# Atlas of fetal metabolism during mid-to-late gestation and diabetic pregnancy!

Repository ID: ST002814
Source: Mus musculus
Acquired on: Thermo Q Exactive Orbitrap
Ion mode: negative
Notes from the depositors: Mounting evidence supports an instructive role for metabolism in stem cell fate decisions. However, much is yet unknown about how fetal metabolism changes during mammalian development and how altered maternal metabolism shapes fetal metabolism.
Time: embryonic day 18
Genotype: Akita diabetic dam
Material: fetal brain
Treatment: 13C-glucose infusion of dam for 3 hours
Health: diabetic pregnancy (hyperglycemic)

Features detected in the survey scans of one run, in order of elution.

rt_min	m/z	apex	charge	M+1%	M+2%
12.33	281.2673	1.7e4	-	-	-
12.33	191.0482	1.5e4	-	-	-
12.33	187.0965	1.4e4	-	-	-
12.38	342.0313	2.0e5	1	26	15
12.38	502.0121	1.4e5	1	25	-
12.38	320.0363	1.4e5	-	-	-
12.38	320.1390	1.0e5	-	-	-
12.38	358.0178	1.0e5	1	17	-
12.38	183.0279	1.0e5	-	-	-
12.38	182.9877	8.9e4	-	-	-
12.38	320.0307	7.4e4	-	-	-
12.38	302.1888	6.4e4	-	-	-
12.38	417.9923	5.7e4	-	-	-
12.38	302.1042	5.7e4	-	-	-
12.38	362.0301	5.6e4	-	-	-
12.38	687.0707	3.4e4	-	-	-
12.38	723.0428	3.3e4	-	-	-
12.38	501.0159	3.3e4	-	-	-
12.38	258.0611	2.6e4	-	-	-
12.38	110.0197	2.5e4	-	-	-
12.38	478.0045	2.2e4	-	-	-
12.38	250.1440	2.1e4	-	-	-
12.38	126.0546	2.0e4	-	-	-
12.38	182.9277	1.9e4	-	-	-
12.38	441.9830	1.7e4	-	-	-
12.38	117.0544	1.7e4	-	-	-
12.38	170.0812	1.6e4	-	-	-
12.38	106.5311	1.5e4	-	-	-
12.38	172.0969	1.3e4	-	-	-
12.38	226.9532	1.3e4	-	-	-
12.43	319.9149	2.2e5	-	-	-
12.43	440.0073	8.0e4	-	-	-
12.43	182.9967	3.1e4	-	-	-
12.43	380.0003	3.0e4	-	-	-
12.43	360.0419	3.0e4	-	-	-
12.43	535.9947	2.9e4	-	-	-
12.43	172.0239	2.2e4	-	-	-
12.43	129.9990	1.9e4	-	-	-
12.43	185.0807	1.7e4	-	-	-
12.43	557.9765	1.4e4	-	-	-
12.43	100.0390	1.4e4	-	-	-
12.49	364.0256	2.2e5	-	-	-
12.49	815.2425	9.5e4	1	44	-
12.49	364.0132	8.5e4	1	29	-
12.49	837.2242	7.8e4	-	-	-
12.49	379.9892	3.9e4	-	-	-
12.49	859.2045	3.0e4	-	-	-
12.49	184.9515	2.4e4	-	-	-
12.49	614.1329	2.4e4	-	-	-
12.49	359.0115	2.0e4	-	-	-
12.49	272.9922	1.4e4	-	-	-
12.55	516.1565	1.5e5	1	18	-
12.55	538.1395	5.2e4	1	20	-
12.55	386.0074	4.0e4	-	-	-
12.55	592.1498	3.7e4	-	-	-
12.55	532.1178	2.7e4	-	-	-
12.55	173.0941	2.6e4	-	-	-
12.55	385.9948	2.4e4	-	-	-
12.55	518.1316	1.5e4	-	-	-
12.55	341.1909	1.4e4	-	-	-
12.60	668.2844	5.1e4	-	-	-
12.60	690.2681	4.3e4	-	-	-
12.60	173.0800	3.8e4	-	-	-
12.60	173.0438	3.2e4	-	-	-
12.60	184.9346	2.9e4	-	-	-
12.60	88.0027	1.4e4	-	-	-
12.66	369.1970	1.2e5	1	15	-
12.66	347.2153	1.1e5	1	18	-
12.66	195.9049	1.0e5	-	-	-
12.66	272.8829	9.2e4	-	-	-
12.66	229.0611	8.3e4	-	-	-
12.66	182.9381	8.3e4	-	-	-
12.66	271.0810	5.9e4	-	-	-
12.66	174.1008	5.5e4	-	-	-
12.66	192.9105	3.8e4	-	-	-
12.66	211.0593	3.0e4	-	-	-
12.66	369.1848	2.9e4	-	-	-
12.66	336.8978	2.9e4	-	-	-
12.66	156.0766	2.8e4	-	-	-
12.66	521.3263	2.6e4	-	-	-
12.66	411.0892	2.3e4	-	-	-
12.66	273.8827	2.0e4	-	-	-
12.66	241.0592	2.0e4	-	-	-
12.66	290.8934	1.9e4	-	-	-
12.66	251.0937	1.8e4	-	-	-
12.66	182.9764	1.7e4	-	-	-
12.66	445.1919	1.6e4	-	-	-
12.66	388.8912	1.6e4	-	-	-
12.66	385.1613	1.5e4	-	-	-
12.71	170.9958	1.0e5	-	-	-
12.71	235.0782	9.2e4	-	-	-
12.71	213.0834	8.9e4	1	10	14
12.71	235.9529	7.2e4	-	-	-
12.71	293.0628	6.9e4	-	-	-
12.71	182.9550	6.2e4	-	-	-
12.71	279.0682	6.0e4	-	-	-
12.71	178.0587	5.7e4	-	-	-
12.71	384.1917	5.6e4	-	-	-
12.71	257.0863	5.0e4	-	-	-
12.71	295.0330	3.9e4	-	-	-
12.71	391.1792	3.5e4	-	-	-
12.71	343.0627	2.6e4	-	-	-
12.71	319.0626	2.5e4	-	-	-
12.71	362.1472	2.5e4	-	-	-
12.71	196.9022	2.4e4	-	-	-
12.71	175.0237	2.0e4	-	-	-
12.71	391.1667	1.9e4	-	-	-
12.71	251.0524	1.5e4	-	-	-
12.71	315.0322	1.4e4	-	-	-
12.71	485.0251	1.4e4	-	-	-
12.71	135.0286	1.4e4	-	-	-
12.71	293.0505	1.4e4	-	-	-
12.77	253.0762	6.1e4	-	-	-
12.77	301.0502	5.1e4	-	-	-
12.77	173.0777	3.9e4	-	-	-
12.77	319.0481	3.1e4	-	-	-
12.77	315.0444	2.8e4	-	-	-
12.77	335.0258	2.3e4	-	-	-
12.77	407.0479	1.4e4	-	-	-
12.77	295.0420	1.3e4	-	-	-
12.83	154.9461	1.3e5	-	-	-
12.83	232.9240	1.2e5	-	-	-
12.83	174.9537	7.6e4	-	-	-
12.83	381.2025	1.7e4	-	-	-
12.94	173.9564	1.1e5	1	13	-
12.94	184.9864	2.9e4	-	-	-
13.00	182.9911	9.0e4	-	-	-
13.00	182.9379	8.7e4	-	-	-
13.00	112.9360	4.4e4	-	-	-
13.05	187.1190	1.5e5	1	8	-
13.05	209.1009	2.5e4	-	-	-
13.05	136.9608	2.5e4	-	-	-
13.05	317.8733	1.9e4	-	-	-
13.11	198.9534	4.8e4	-	-	-
13.11	258.9205	3.9e4	-	-	-
13.11	276.9319	2.9e4	-	-	-
13.11	152.9258	2.4e4	-	-	-
13.11	233.9236	1.8e4	-	-	-
13.11	75.9932	1.4e4	-	-	-
13.17	182.9558	6.2e4	-	-	-
13.17	158.9428	4.8e4	-	-	-
13.17	118.9502	4.3e4	-	-	-
13.17	298.9130	3.5e4	-	-	-
13.17	197.9570	1.4e4	-	-	-
13.23	449.1041	1.5e5	1	27	14
13.23	224.0483	3.1e4	-	-	-
13.23	220.9355	2.6e4	-	-	-
13.23	471.0862	2.3e4	-	-	-
13.23	310.9017	2.2e4	-	-	-
13.23	208.9339	1.9e4	-	-	-
13.23	139.0057	1.6e4	-	-	-
13.23	292.8911	1.3e4	-	-	-
13.23	184.9368	1.3e4	-	-	-
13.29	308.0570	2.5e4	-	-	-
13.29	258.8912	1.5e4	-	-	-
13.35	152.9699	2.0e4	-	-	-
13.35	196.9277	1.9e4	-	-	-
13.35	254.9813	1.3e4	-	-	-
13.41	268.0708	3.1e4	-	-	-
13.41	320.8955	1.7e4	-	-	-
13.47	94.9916	1.9e5	-	-	-
13.47	182.8968	8.3e4	-	-	-
13.47	136.9483	3.5e4	-	-	-
13.47	194.9391	2.9e4	-	-	-
13.47	184.8933	2.8e4	-	-	-
13.47	192.9186	2.8e4	-	-	-
13.47	182.9811	1.8e4	-	-	-
13.47	286.0128	1.5e4	-	-	-
13.47	155.9457	1.4e4	-	-	-
13.53	140.9643	1.5e5	-	-	-
13.53	132.9830	3.2e4	-	-	-
13.53	94.9545	2.1e4	-	-	-
13.53	150.9369	1.6e4	-	-	-
13.53	180.9512	1.4e4	-	-	-
13.59	250.0362	6.4e4	-	-	-
13.59	176.9410	3.8e4	-	-	-
13.59	142.9619	2.3e4	-	-	-
13.59	290.0165	1.4e4	-	-	-
13.65	95.0036	2.3e4	-	-	-
13.65	174.9402	1.6e4	-	-	-
13.71	178.9022	1.6e4	-	-	-
13.77	134.9597	6.1e4	-	-	-
13.77	182.9387	4.4e4	-	-	-
13.77	378.8425	2.2e4	-	-	-
13.77	184.9510	2.0e4	-	-	-
13.77	156.9385	1.5e4	-	-	-
13.77	278.8709	1.4e4	-	-	-
13.83	260.8733	1.5e5	-	-	-
13.83	182.8991	7.6e4	-	-	-
13.83	118.9409	7.1e4	-	-	-
13.83	282.8552	4.1e4	-	-	-
13.83	300.8531	2.7e4	-	-	-
13.83	138.9310	2.1e4	-	-	-
13.83	94.9553	1.8e4	-	-	-
13.83	276.8471	1.5e4	-	-	-
13.83	76.9900	1.5e4	-	-	-
13.83	294.8488	1.4e4	-	-	-
13.83	240.8953	1.3e4	-	-	-
13.88	148.9606	3.6e4	-	-	-
13.88	146.9198	1.4e4	-	-	-
13.88	297.1525	1.3e4	-	-	-
14.07	158.9242	1.2e5	-	-	-
14.07	340.8391	1.0e5	-	-	-
14.07	362.8214	3.4e4	-	-	-
14.07	358.8373	3.3e4	-	-	-
14.07	380.8192	1.8e4	-	-	-
14.07	484.8786	1.4e4	-	-	-
14.07	186.9033	1.3e4	-	-	-
14.12	74.9924	8.6e4	-	-	-
14.12	182.9875	6.8e4	-	-	-
14.12	178.9143	3.4e4	-	-	-
14.12	94.9686	2.0e4	-	-	-
14.12	313.9305	1.6e4	-	-	-
14.18	325.1837	2.1e4	-	-	-
14.30	182.9930	3.7e4	-	-	-
14.30	238.9480	1.8e4	-	-	-
14.36	183.0296	6.9e4	-	-	-
14.36	168.9477	1.4e4	-	-	-
14.48	188.9535	2.5e4	-	-	-
14.48	190.9179	1.6e4	-	-	-
14.48	408.9001	1.4e4	-	-	-
14.54	182.9903	8.1e4	-	-	-
14.54	182.9379	6.9e4	-	-	-
14.54	182.9302	4.1e4	-	-	-
14.54	184.9885	2.8e4	-	-	-
14.54	172.9754	2.1e4	-	-	-
14.54	184.9353	1.9e4	-	-	-
14.60	398.8236	6.6e4	-	-	-
14.60	209.8922	2.4e4	-	-	-
14.60	420.8057	1.5e4	-	-	-
14.60	350.8938	1.4e4	-	-	-
14.60	198.9078	1.3e4	-	-	-
14.66	406.9016	1.3e5	-	-	-
14.66	182.9796	2.1e4	-	-	-
14.66	172.9162	1.9e4	-	-	-
14.66	388.8532	1.3e4	-	-	-
14.66	184.9369	1.3e4	-	-	-
14.72	182.9874	6.9e4	-	-	-
14.72	256.8902	1.6e4	-	-	-
14.78	206.0459	7.0e4	-	-	-
14.78	372.8757	2.1e4	-	-	-
14.90	182.9554	5.6e4	-	-	-
14.90	154.9585	4.4e4	-	-	-
14.90	185.0270	2.8e4	-	-	-
14.90	184.9514	2.0e4	-	-	-
14.96	407.9012	2.7e4	-	-	-
15.02	328.9245	1.9e5	-	-	-
15.02	158.9749	2.8e4	-	-	-
15.02	141.9651	2.1e4	-	-	-
15.02	330.9214	1.8e4	-	-	-
15.02	212.9496	1.7e4	-	-	-
15.08	250.9472	2.1e5	-	-	-
15.08	214.9329	2.3e4	-	-	-
15.08	182.9990	1.6e4	-	-	-
15.13	182.9562	6.5e4	-	-	-
15.13	348.8607	1.4e4	-	-	-
15.19	251.9467	2.2e4	-	-	-
15.26	329.9239	2.8e4	-	-	-
15.26	272.9161	1.4e4	-	-	-
15.32	172.9692	1.8e5	-	-	-
15.32	182.8969	8.5e4	-	-	-
15.32	270.8926	1.4e4	-	-	-
15.37	314.8856	8.7e4	-	-	-
15.37	392.8629	3.1e4	-	-	-
15.37	414.8444	2.7e4	-	-	-
15.37	312.9098	1.6e4	-	-	-
15.43	154.9710	1.9e4	-	-	-
15.43	315.8850	1.5e4	-	-	-
15.43	316.8816	1.3e4	-	-	-
15.49	254.9186	1.3e5	-	-	-
15.49	252.9434	2.1e4	-	-	-
15.49	152.9823	2.0e4	-	-	-
15.49	234.9319	1.7e4	-	-	-
15.55	336.8674	2.9e4	-	-	-
15.61	182.9562	6.2e4	-	-	-
15.61	354.8781	5.1e4	-	-	-
15.61	255.9182	1.5e4	-	-	-
15.61	300.9039	1.4e4	-	-	-
15.61	410.8349	1.3e4	-	-	-
15.67	156.9419	1.8e5	-	-	-
15.67	182.9374	8.0e4	-	-	-
15.67	280.9050	2.6e4	-	-	-
15.73	123.9451	2.1e4	-	-	-
15.73	224.9471	1.7e4	-	-	-
15.79	180.9571	1.3e5	1	14	-
15.79	165.9422	1.4e4	-	-	-
15.79	192.9750	1.4e4	-	-	-
15.85	194.9514	9.9e4	-	-	-
15.85	182.9356	8.5e4	-	-	-
15.85	206.9365	2.9e4	-	-	-
15.85	184.9327	2.7e4	-	-	-
15.85	94.9692	1.8e4	-	-	-
15.85	344.8524	1.5e4	-	-	-
15.91	276.9010	2.2e4	-	-	-
15.91	272.0184	2.1e4	-	-	-
15.91	320.8905	1.8e4	-	-	-
15.91	227.9152	1.6e4	-	-	-
15.96	229.9503	1.5e4	-	-	-
16.02	294.9111	3.9e4	-	-	-
16.08	234.9442	3.8e4	-	-	-
16.08	376.8605	3.5e4	-	-	-
16.08	346.8764	1.4e4	-	-	-
16.14	222.9143	1.3e5	-	-	-
16.14	290.0289	3.2e4	-	-	-
16.14	260.9231	2.0e4	-	-	-
16.14	460.8420	1.9e4	-	-	-
16.20	224.9149	4.9e4	-	-	-
16.20	312.0108	4.7e4	-	-	-
16.20	189.9577	2.2e4	-	-	-
16.20	247.9115	2.0e4	-	-	-
16.20	342.8723	2.0e4	-	-	-
16.20	316.8926	1.9e4	-	-	-
16.20	382.8642	1.7e4	-	-	-
16.20	231.9145	1.3e4	-	-	-
16.20	330.9124	1.3e4	-	-	-
16.26	246.9294	1.6e5	1	12	17
16.26	328.8784	9.8e4	-	-	-
16.26	312.9013	8.4e4	-	-	-
16.26	262.9075	5.4e4	-	-	-
16.26	288.8863	4.4e4	-	-	-
16.26	377.9823	4.2e4	-	-	-
16.26	306.8969	3.7e4	-	-	-
16.26	300.9162	3.3e4	-	-	-
16.26	448.8361	3.1e4	-	-	-
16.26	426.8546	2.4e4	-	-	-
16.26	300.8934	2.1e4	-	-	-
16.26	185.0288	2.0e4	-	-	-
16.26	335.8823	2.0e4	-	-	-
16.26	286.9221	1.9e4	-	-	-
16.26	323.8737	1.9e4	-	-	-
16.26	386.8614	1.4e4	-	-	-
16.26	410.8232	1.3e4	-	-	-
16.32	266.9287	1.0e5	-	-	-
16.32	250.9200	7.3e4	-	-	-
16.32	394.8495	6.8e4	-	-	-
16.32	332.9006	6.2e4	-	-	-
16.32	418.8657	5.2e4	-	-	-
16.32	352.8934	5.0e4	-	-	-
16.32	434.8415	4.7e4	-	-	-
16.32	283.9059	3.8e4	-	-	-
16.32	370.8718	3.8e4	-	-	-
16.32	239.9289	3.7e4	-	-	-
16.32	378.8726	3.7e4	-	-	-
16.32	264.9079	3.6e4	-	-	-
16.32	368.8682	3.2e4	-	-	-
16.32	500.8132	3.2e4	-	-	-
16.32	318.8879	3.1e4	-	-	-
16.32	388.8645	3.0e4	-	-	-
16.32	258.9088	3.0e4	-	-	-
16.32	330.8802	2.5e4	-	-	-
16.32	146.9647	2.5e4	-	-	-
16.32	304.9007	2.3e4	-	-	-
16.32	292.9083	2.1e4	-	-	-
16.32	238.9124	2.1e4	-	-	-
16.32	353.8752	1.9e4	-	-	-
16.32	417.9746	1.9e4	-	-	-
16.32	454.8378	1.8e4	-	-	-
16.32	333.8796	1.5e4	-	-	-
16.37	291.8948	1.0e5	-	-	-
16.37	303.9019	1.0e5	-	-	-
16.37	356.8842	9.4e4	-	-	-
16.37	336.8880	9.2e4	-	-	-
16.37	364.8721	8.7e4	-	-	-
16.37	344.8762	8.6e4	-	-	-
16.37	389.8695	8.4e4	-	-	-
16.37	397.8583	8.1e4	-	-	-
16.37	372.8927	8.0e4	-	-	-
16.37	462.8485	7.5e4	-	-	-
16.37	311.8906	7.2e4	-	-	-
16.37	442.8518	6.9e4	-	-	-
16.37	438.8640	6.5e4	-	-	-
16.37	306.9212	3.8e4	-	-	-
16.37	346.8876	3.1e4	-	-	-
16.37	101.9795	2.9e4	-	-	-
16.37	432.8574	2.6e4	-	-	-
16.37	436.8434	2.4e4	-	-	-
16.37	524.8295	2.2e4	-	-	-
16.37	357.3852	1.8e4	-	-	-
16.43	495.8339	7.3e4	-	-	-
16.43	503.8222	6.8e4	-	-	-
16.43	409.8664	6.8e4	-	-	-
16.43	450.8408	6.2e4	-	-	-
16.43	505.8330	6.1e4	-	-	-
16.43	417.8547	6.0e4	-	-	-
16.43	515.8299	5.8e4	-	-	-
16.43	366.8844	5.7e4	-	-	-
16.43	538.8194	5.6e4	-	-	-
16.43	548.8153	5.6e4	-	-	-
16.43	373.8845	5.4e4	-	-	-
16.43	568.8121	5.1e4	-	-	-
16.43	556.8041	4.8e4	-	-	-
16.43	419.8659	4.6e4	-	-	-
16.43	523.8184	4.6e4	-	-	-
16.43	384.8754	4.5e4	-	-	-
16.43	333.8979	4.0e4	-	-	-
16.43	576.8006	3.9e4	-	-	-
16.43	399.8696	3.9e4	-	-	-
16.43	478.8565	3.7e4	-	-	-
16.43	470.8357	3.6e4	-	-	-
16.43	313.9017	3.1e4	-	-	-
